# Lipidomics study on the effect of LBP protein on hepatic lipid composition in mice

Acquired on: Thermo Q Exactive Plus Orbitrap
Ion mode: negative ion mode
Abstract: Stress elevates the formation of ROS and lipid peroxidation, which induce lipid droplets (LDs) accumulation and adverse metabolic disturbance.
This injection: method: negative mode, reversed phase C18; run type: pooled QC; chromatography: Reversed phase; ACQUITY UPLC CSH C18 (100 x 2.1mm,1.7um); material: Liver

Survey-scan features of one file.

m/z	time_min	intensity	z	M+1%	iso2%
723.6229	14.28	3.6e5	-	-	-
1470.3590	14.28	1.9e5	1	119	92
223.0265	14.30	2.5e5	-	-	-
239.0581	14.30	1.4e5	-	-	-
368.8868	14.30	1.3e5	-	-	-
1469.3571	14.30	1.2e5	-	-	-
729.6328	14.32	6.3e5	1	42	12
780.6301	14.32	2.8e5	-	-	-
510.8782	14.32	2.2e5	-	-	-
666.6363	14.32	1.3e5	-	-	-
769.5036	14.34	3.2e5	1	40	31
774.6227	14.34	1.0e5	-	-	-
592.8336	14.34	9.1e4	-	-	-
241.1427	14.34	8.2e4	-	-	-
634.6103	14.37	6.7e5	1	49	-
693.5922	14.37	5.6e5	1	57	-
779.5324	14.37	5.0e5	1	54	-
514.8898	14.37	4.0e5	-	-	-
714.5365	14.37	3.6e5	1	43	107
374.9040	14.37	2.5e5	-	-	-
719.6262	14.37	2.4e5	1	71	-
724.6418	14.37	2.1e5	-	-	-
1306.2050	14.37	2.1e5	1	109	-
794.5918	14.37	2.1e5	1	56	-
666.8372	14.37	1.7e5	-	-	-
505.3296	14.37	1.7e5	-	-	-
732.5783	14.37	1.2e5	-	-	-
734.8253	14.37	1.1e5	-	-	-
566.8341	14.37	1.0e5	-	-	-
303.2308	14.37	8.5e4	-	-	-
672.8554	14.37	8.2e4	-	-	-
870.6982	14.39	5.2e5	1	46	-
446.9030	14.39	4.6e5	-	-	-
890.6812	14.39	3.4e5	1	42	-
900.7649	14.39	2.4e5	1	81	-
402.8822	14.39	1.6e5	-	-	-
536.8807	14.39	1.5e5	-	-	-
1055.7744	14.39	1.2e5	-	-	-
572.8496	14.39	1.1e5	-	-	-
332.9197	14.39	1.0e5	-	-	-
